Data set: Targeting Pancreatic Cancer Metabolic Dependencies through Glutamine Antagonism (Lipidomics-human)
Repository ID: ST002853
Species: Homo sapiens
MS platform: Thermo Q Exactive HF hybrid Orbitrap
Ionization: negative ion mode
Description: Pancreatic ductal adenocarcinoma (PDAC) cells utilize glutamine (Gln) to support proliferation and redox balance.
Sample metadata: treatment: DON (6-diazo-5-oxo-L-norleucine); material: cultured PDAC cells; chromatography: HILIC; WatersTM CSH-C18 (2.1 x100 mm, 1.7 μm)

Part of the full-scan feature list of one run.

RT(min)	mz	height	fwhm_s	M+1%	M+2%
11.74	199.0754	2.7e4	17	-	-
11.76	132.0565	1.1e5	6	-	-
11.76	168.0419	2.9e4	16	-	-
11.76	486.1516	2.8e4	12	-	-
11.76	85.9983	2.6e4	20	-	-
11.76	77.7725	2.6e4	7	-	-
11.76	164.0707	2.4e4	25	-	-
11.76	121.5265	2.4e4	16	-	-
11.76	117.9272	2.0e4	27	-	-
11.78	124.0062	7.9e4	7	-	-
11.78	181.0130	7.0e4	19	-	-
11.78	267.0712	6.0e4	16	-	-
11.78	95.9603	5.7e4	20	-	-
11.78	121.5377	5.1e4	15	-	-
11.78	301.0644	5.0e4	10	-	-
11.78	191.0188	4.9e4	22	-	-
11.78	90.9857	3.7e4	47	-	-
11.78	145.0611	3.6e4	21	-	-
11.78	80.0105	2.1e4	18	-	-
11.78	152.0112	2.1e4	7	-	-
11.81	125.8987	7.7e4	14	-	-
11.81	77.7325	4.9e4	5	-	-
11.81	468.1273	3.4e4	17	-	-
11.81	91.0364	2.5e4	47	-	-
11.81	152.9259	2.4e4	16	-	-
11.81	137.0232	2.3e4	7	-	-
11.83	160.0603	1.0e5	12	-	-
11.83	77.7678	6.4e4	6	-	-
11.83	77.7451	6.4e4	7	-	-
11.83	88.0541	5.2e4	24	-	-
11.83	77.7803	2.5e4	30	-	-
11.83	137.9526	2.0e4	10	-	-
11.85	181.0136	5.1e4	14	-	-
11.85	96.9514	2.5e4	26	-	-
11.85	77.7725	2.4e4	10	-	-
11.85	112.0503	2.4e4	20	-	-
11.85	135.9694	2.2e4	13	-	-
11.87	187.9869	1.0e5	11	-	-
11.87	137.0109	1.0e5	7	-	-
11.87	96.9760	8.7e4	60	-	-
11.87	165.0182	8.6e4	13	-	-
11.87	121.5146	8.0e4	7	-	-
11.87	159.0213	3.8e4	9	-	-
11.87	136.0365	3.3e4	14	-	-
11.87	78.9453	2.6e4	23	-	-
11.87	131.6699	2.1e4	11	-	-
11.87	132.3896	2.0e4	14	-	-
11.89	114.9350	4.7e4	10	-	-
11.89	292.0592	4.5e4	13	-	-
11.89	77.7778	4.0e4	5	-	-
11.89	77.9684	2.6e4	5	-	-
11.91	287.0488	9.1e4	11	10	-
11.91	191.0191	3.9e4	29	-	-
11.91	71.0128	3.1e4	11	-	-
11.91	119.0156	3.1e4	13	-	-
11.91	133.0257	2.7e4	9	-	-
11.91	183.0617	2.6e4	13	-	-
11.91	122.9846	2.5e4	13	-	-
11.91	119.0285	2.1e4	10	-	-
11.91	194.0034	2.0e4	14	-	-
11.93	136.0358	5.1e4	11	-	-
11.93	156.9418	4.6e4	25	-	-
11.93	77.7785	4.3e4	26	-	-
11.93	161.0450	3.8e4	14	-	-
11.93	156.0295	3.3e4	7	-	-
11.93	77.7331	3.1e4	5	-	-
11.93	217.0068	2.4e4	9	-	-
11.93	91.0050	2.2e4	29	-	-
11.93	227.9792	1.9e4	14	-	-
11.95	137.0683	9.7e4	16	-	-
11.95	121.5149	5.0e4	19	-	-
11.95	112.9843	4.1e4	38	-	-
11.95	77.7326	3.2e4	5	-	-
11.97	94.9962	9.9e4	29	-	-
11.97	121.5127	5.7e4	5	-	-
11.97	154.0954	5.4e4	21	-	-
11.97	157.1225	3.8e4	35	-	-
11.97	236.0293	3.3e4	12	-	-
11.97	77.7762	3.1e4	6	-	-
11.97	163.1098	2.7e4	14	-	-
11.97	152.0590	2.5e4	8	-	-
11.97	176.0442	2.5e4	12	-	-
11.97	112.0502	2.3e4	79	-	-
11.97	74.0349	2.0e4	9	-	-
12.00	94.9629	1.1e5	14	-	-
12.00	98.0232	3.4e4	28	-	-
12.00	162.0693	3.4e4	17	-	-
12.00	77.7323	2.5e4	5	-	-
12.02	93.0443	3.6e4	10	-	-
12.02	285.9855	2.8e4	17	-	-
12.02	100.9322	2.5e4	22	-	-
12.02	72.0078	2.4e4	13	-	-
12.02	91.0052	2.1e4	23	-	-
12.02	177.0400	2.1e4	25	-	-
12.04	77.7672	4.5e4	5	-	-
12.04	121.4929	3.4e4	15	-	-
12.04	217.0819	3.3e4	18	-	-
12.04	177.0389	1.9e4	21	-	-
12.06	277.9996	9.5e4	14	-	-
12.06	155.0639	7.0e4	27	-	-
12.06	77.0273	6.6e4	13	-	-
12.06	105.0371	5.2e4	12	-	-
12.06	213.9910	3.9e4	8	-	-
12.06	307.1136	3.7e4	10	-	-
12.06	485.9760	2.7e4	36	-	-
12.06	163.0345	2.5e4	19	-	-
12.06	121.4490	2.4e4	9	-	-
12.06	114.0548	2.4e4	19	-	-
12.06	235.0658	2.2e4	14	-	-
12.06	118.9169	2.1e4	14	-	-
12.08	231.0589	1.1e5	10	-	-
12.08	159.9918	1.0e5	12	-	-
12.08	125.8987	7.1e4	27	-	-
12.08	175.0434	6.1e4	9	-	-
12.08	154.0270	5.9e4	13	-	-
12.08	77.7443	4.7e4	13	-	-
12.08	273.0373	3.6e4	13	-	-
12.08	170.9960	3.4e4	13	-	-
12.08	76.9568	3.0e4	44	-	-
12.08	171.0048	3.0e4	22	-	-
12.08	100.9326	2.7e4	14	-	-
12.10	247.0925	4.0e4	15	-	-
12.10	121.4938	3.3e4	13	-	-
12.10	199.9849	3.1e4	17	-	-
12.10	143.0454	2.9e4	6	-	-
12.10	72.0080	2.8e4	8	-	-
12.10	121.5371	2.5e4	15	-	-
12.10	157.1221	2.5e4	23	-	-
12.13	243.0978	5.1e4	13	-	-
12.13	121.5159	4.5e4	9	-	-
12.13	114.9349	4.2e4	6	-	-
12.13	217.0455	3.9e4	12	-	-
12.13	302.5331	2.6e4	14	-	-
12.13	77.7334	2.4e4	17	-	-
12.13	111.0077	2.1e4	22	-	-
12.15	166.0534	1.1e5	24	-	-
12.15	165.0183	7.9e4	24	11	-
12.15	121.4721	5.0e4	13	-	-
12.15	404.1033	4.3e4	31	-	-
12.15	90.9547	3.9e4	43	-	-
12.15	171.0058	3.1e4	32	-	-
12.15	306.0398	2.9e4	9	-	-
12.15	121.4495	2.5e4	10	-	-
12.17	77.7450	3.9e4	10	-	-
12.17	620.1261	3.4e4	10	-	-
12.17	412.9682	3.3e4	10	-	-
12.17	77.7790	2.5e4	8	-	-
12.17	260.0228	2.1e4	6	-	-
12.17	121.5384	2.0e4	13	-	-
12.17	115.0025	1.9e4	6	-	-
12.19	306.1714	6.3e4	9	-	-
12.19	627.0937	5.2e4	14	-	-
12.19	106.0396	5.0e4	5	-	-
12.19	143.0447	4.5e4	12	-	-
12.19	127.8959	2.4e4	44	-	-
12.19	232.0096	2.2e4	16	-	-
12.19	192.0168	2.1e4	10	-	-
12.21	129.0180	8.5e4	12	-	-
12.21	305.9784	5.6e4	10	-	-
12.21	468.9970	5.3e4	12	21	-
12.21	121.4709	4.0e4	15	-	-
12.21	80.9639	3.0e4	62	-	-
12.21	157.1228	2.2e4	43	-	-
12.23	94.9958	9.2e4	12	-	-
12.23	165.0185	8.8e4	29	-	-
12.23	233.0769	6.4e4	17	-	-
12.23	77.7676	3.9e4	10	-	-
12.23	170.9961	3.3e4	16	-	-
12.25	613.1378	7.7e4	13	30	-
12.25	350.9902	6.9e4	22	-	-
12.25	121.5164	3.7e4	12	-	-
12.25	426.0204	2.5e4	18	-	-
12.25	116.9497	2.0e4	10	-	-
12.27	77.7684	3.3e4	7	-	-
12.27	77.7454	2.9e4	7	-	-
12.27	121.4949	2.6e4	10	-	-
12.27	77.7795	2.2e4	11	-	-
12.30	94.9625	8.5e4	10	-	-
12.30	334.1247	7.7e4	13	14	-
12.30	182.0578	5.0e4	12	-	-
12.30	94.9913	3.1e4	13	-	-
12.32	143.0449	7.1e4	23	-	-
12.32	313.9299	4.2e4	67	-	-
12.34	312.9470	6.4e4	12	-	-
12.34	114.9348	4.1e4	23	-	-
12.34	112.9845	3.6e4	45	-	-
12.34	134.0458	3.2e4	45	-	-
12.34	121.4960	2.0e4	13	-	-
12.36	94.9963	8.9e4	8	-	-
12.36	313.1453	8.2e4	10	-	-
12.36	90.9857	4.3e4	17	-	-
12.36	77.9684	3.9e4	92	-	-
12.36	99.9243	2.6e4	20	-	-
12.36	372.9716	2.2e4	31	-	-
12.38	235.9526	3.8e4	54	-	-
12.38	229.0820	2.6e4	13	-	-
12.38	170.9963	2.4e4	12	-	-
12.41	112.0506	2.3e4	60	-	-
12.43	232.9238	9.1e4	45	-	-
12.43	208.9337	3.5e4	50	-	-
12.43	121.5167	2.9e4	14	-	-
12.45	94.9629	9.0e4	23	-	-
12.45	125.8987	6.3e4	27	-	-
12.45	90.9544	4.2e4	7	-	-
12.45	203.0665	3.3e4	19	-	-
12.45	78.9657	3.3e4	91	-	-
12.45	121.4729	2.8e4	20	-	-
12.45	192.9105	2.3e4	26	-	-
12.47	94.9958	8.7e4	10	-	-
12.47	173.9568	5.1e4	20	15	-
12.47	116.9496	2.5e4	11	-	-
12.50	94.9912	3.2e4	7	-	-
12.50	77.7679	2.2e4	12	-	-
12.52	196.9032	2.5e4	23	-	-
12.52	121.5176	1.9e4	8	-	-
12.54	90.9549	4.4e4	10	-	-
12.54	194.9553	2.3e4	22	-	-
12.54	315.0493	2.2e4	12	-	-
12.57	96.9259	2.5e4	51	-	-
12.59	272.8824	9.2e4	56	-	-
12.59	116.9500	3.4e4	79	-	-
12.59	174.9539	2.9e4	59	-	-
12.59	76.9812	2.6e4	14	-	-
12.59	172.9976	2.1e4	18	-	-
12.61	174.9533	2.6e4	23	-	-
12.61	77.7676	2.1e4	7	-	-
12.63	114.9350	3.3e4	30	-	-
12.66	96.9761	1.0e5	71	-	-
12.66	116.9043	3.4e4	25	-	-
12.66	194.8555	2.4e4	31	-	-
12.68	196.9025	2.6e4	55	-	-
12.68	121.5167	2.4e4	15	-	-
12.68	280.1030	2.0e4	14	-	-
12.68	77.7453	2.0e4	21	-	-
12.70	94.9960	7.7e4	7	-	-
12.70	90.9861	4.3e4	19	-	-
12.70	94.9915	3.5e4	8	-	-
12.73	164.9386	5.3e4	18	-	-
12.73	114.9365	3.1e4	22	-	-
12.75	229.0110	2.6e4	28	-	-
12.75	121.4742	2.2e4	11	-	-
12.77	173.9567	5.2e4	25	-	-
12.77	103.0024	4.9e4	13	-	-
12.77	172.9157	2.7e4	36	-	-
12.80	192.9108	3.0e4	36	-	-
12.80	150.9366	2.7e4	65	-	-
12.82	96.9683	9.4e4	6	-	-
12.82	322.0436	8.7e4	20	9	-
12.82	194.9536	2.4e4	8	-	-
12.82	162.9593	2.3e4	39	-	-
12.82	121.5172	2.2e4	20	-	-
12.82	172.9975	2.1e4	8	-	-
12.84	94.9959	7.8e4	8	-	-
12.84	114.9330	3.4e4	25	-	-
12.84	333.1676	2.2e4	15	-	-
12.84	155.9460	2.0e4	30	-	-
12.87	114.9359	3.6e4	45	-	-
12.89	259.0217	4.6e4	45	-	-
12.89	78.9576	4.3e4	7	-	-
12.89	99.9243	2.9e4	50	-	-
12.89	172.9167	2.7e4	18	-	-
12.89	355.0401	2.0e4	14	-	-
12.91	112.9843	2.3e4	50	-	-
12.96	74.9927	2.2e4	63	-	-
12.98	94.9632	8.1e4	41	-	-
12.98	132.9849	6.1e4	12	-	-
12.98	193.0352	1.9e4	15	-	-
13.01	128.0343	3.3e4	15	-	-
13.01	118.9169	2.7e4	25	-	-
13.01	196.9352	2.6e4	8	-	-
13.01	193.0346	2.5e4	26	-	-
13.03	236.9871	3.4e4	26	-	-
13.03	77.7675	2.0e4	12	-	-
13.05	71.0127	9.7e4	15	-	-
13.05	96.9682	5.6e4	7	-	-
13.05	121.4713	2.6e4	8	-	-
13.05	322.8612	2.1e4	34	-	-
13.05	77.7445	2.0e4	8	-	-
13.07	256.8898	5.7e4	42	-	-
13.10	133.0410	1.2e5	11	-	-
13.10	232.8949	2.5e4	31	-	-
13.12	262.9066	4.8e4	44	-	-
13.12	150.9375	2.2e4	25	-	-
13.14	132.9861	9.0e4	11	-	-
13.14	164.9386	7.4e4	31	-	-
13.14	114.9367	4.1e4	11	-	-
13.17	94.9963	7.2e4	13	-	-
13.17	165.0184	6.6e4	27	-	-
13.17	96.9682	5.6e4	6	-	-
13.17	132.9845	4.8e4	24	-	-
13.17	94.9913	3.2e4	21	-	-
13.17	296.8819	2.5e4	44	-	-
13.19	94.9631	7.4e4	10	-	-
13.19	121.0283	2.6e4	31	-	-
13.19	162.9591	2.6e4	39	-	-
13.19	77.7675	2.0e4	13	-	-
13.24	173.9566	3.2e4	27	-	-
13.26	90.9544	4.9e4	22	-	-
13.28	179.0128	1.2e5	7	-	-
13.28	179.0998	8.8e4	5	-	-
13.28	77.7677	2.4e4	5	-	-
13.31	121.0283	2.3e4	36	-	-
13.33	587.0279	5.7e4	14	15	-
13.33	203.0664	5.4e4	16	-	-
13.33	121.5147	3.8e4	6	-	-
13.33	121.4712	3.7e4	17	-	-
13.33	170.9958	3.5e4	15	-	-
13.33	77.7670	3.2e4	6	-	-
13.33	77.7438	2.8e4	10	-	-
13.33	121.4934	2.4e4	21	-	-
13.35	278.9804	8.5e4	14	-	-
13.35	282.0326	4.0e4	11	-	-
13.35	290.9703	3.8e4	18	-	-
13.35	117.0180	2.7e4	14	-	-
13.35	406.9006	2.7e4	14	-	-
13.35	121.4920	2.3e4	11	-	-
13.35	602.9930	2.0e4	17	-	-
13.35	77.7662	2.0e4	7	-	-
13.38	361.0061	8.5e4	11	9	-
13.38	282.0191	7.3e4	13	17	-
13.38	366.1078	4.8e4	10	-	-
13.38	165.0184	4.0e4	20	-	-
13.38	121.5163	3.4e4	18	-	-
13.38	243.0412	3.0e4	27	-	-
13.38	239.0220	2.6e4	15	-	-
13.38	162.0476	2.6e4	10	-	-
13.38	77.7453	2.3e4	20	-	-
13.38	85.0282	2.1e4	17	-	-
13.38	177.0402	2.0e4	9	-	-
13.40	256.9948	8.7e4	15	10	-
13.40	125.0230	7.0e4	13	7	-
13.40	242.0508	5.3e4	15	-	-
13.40	141.0179	4.8e4	10	-	-
13.40	99.0073	4.7e4	19	-	-
13.40	94.9913	3.7e4	7	-	-
13.40	159.0293	2.5e4	15	-	-
13.40	169.0968	2.5e4	18	-	-
13.40	77.7787	2.4e4	13	-	-
13.40	180.0145	2.2e4	13	-	-
13.40	419.0466	2.1e4	11	-	-
13.40	118.9173	2.0e4	10	-	-
13.40	219.0475	2.0e4	14	-	-
13.40	121.5375	1.9e4	9	-	-
13.43	241.0297	7.1e4	14	-	-
13.43	94.9958	7.1e4	27	-	-
13.43	121.5154	3.6e4	7	-	-
13.43	285.0483	2.9e4	21	-	-
13.43	275.0052	2.6e4	18	-	-
13.43	121.4698	2.4e4	7	-	-
13.43	261.9775	2.1e4	14	-	-
13.43	121.4490	2.0e4	9	-	-
13.43	205.0516	1.9e4	17	-	-
13.45	125.8986	5.4e4	20	-	-
13.45	77.7673	3.0e4	10	-	-
13.45	77.7443	2.9e4	9	-	-
13.45	322.9662	2.4e4	17	-	-
13.45	356.9419	2.1e4	18	-	-
13.49	189.0509	1.2e5	16	6	-
13.49	77.7678	2.0e4	7	-	-
13.52	179.0131	1.0e5	10	-	-
13.52	94.9914	4.3e4	28	-	-
13.52	121.4722	2.9e4	9	-	-
13.52	121.4943	2.0e4	15	-	-
13.58	179.0995	4.8e4	8	-	-
13.61	90.9547	5.2e4	10	-	-
13.61	114.9351	3.7e4	64	-	-
13.61	116.9045	2.2e4	14	-	-
13.61	77.7456	2.2e4	11	-	-
13.61	77.7683	2.0e4	10	-	-
13.63	121.4722	2.3e4	15	-	-
13.65	78.9579	4.9e4	36	-	-
13.65	77.9684	3.3e4	70	-	-
13.68	96.9683	6.0e4	31	-	-
13.68	125.8987	5.9e4	32	-	-
13.68	165.0187	2.9e4	13	-	-
13.68	172.9166	2.4e4	30	-	-
13.68	163.0732	2.0e4	13	-	-
13.70	173.9567	4.2e4	28	-	-
13.70	114.9365	4.2e4	14	-	-
13.70	121.5144	2.2e4	7	-	-
13.72	429.0868	4.8e4	19	-	-
13.75	425.0796	7.5e4	18	16	9
13.75	90.9857	4.9e4	6	-	-
13.82	94.9631	7.1e4	14	-	-
13.82	107.9328	4.9e4	50	-	-
13.82	373.0989	2.9e4	17	-	-
13.82	121.4704	2.3e4	14	-	-
13.84	112.9845	2.1e4	49	-	-
13.86	78.9579	4.8e4	11	-	-
13.86	174.9539	2.4e4	95	-	-
13.89	162.9592	3.3e4	42	-	-
13.89	322.8614	2.4e4	50	-	-
13.91	100.9842	3.3e4	176	-	-
13.93	173.9569	4.2e4	47	-	-
13.93	235.9035	2.4e4	30	-	-
13.95	232.8954	4.3e4	35	-	-
13.95	121.5183	2.0e4	6	-	-
13.98	125.8987	5.4e4	49	-	-
13.98	196.9349	4.1e4	49	-	-
14.00	116.0705	4.4e4	77	-	-
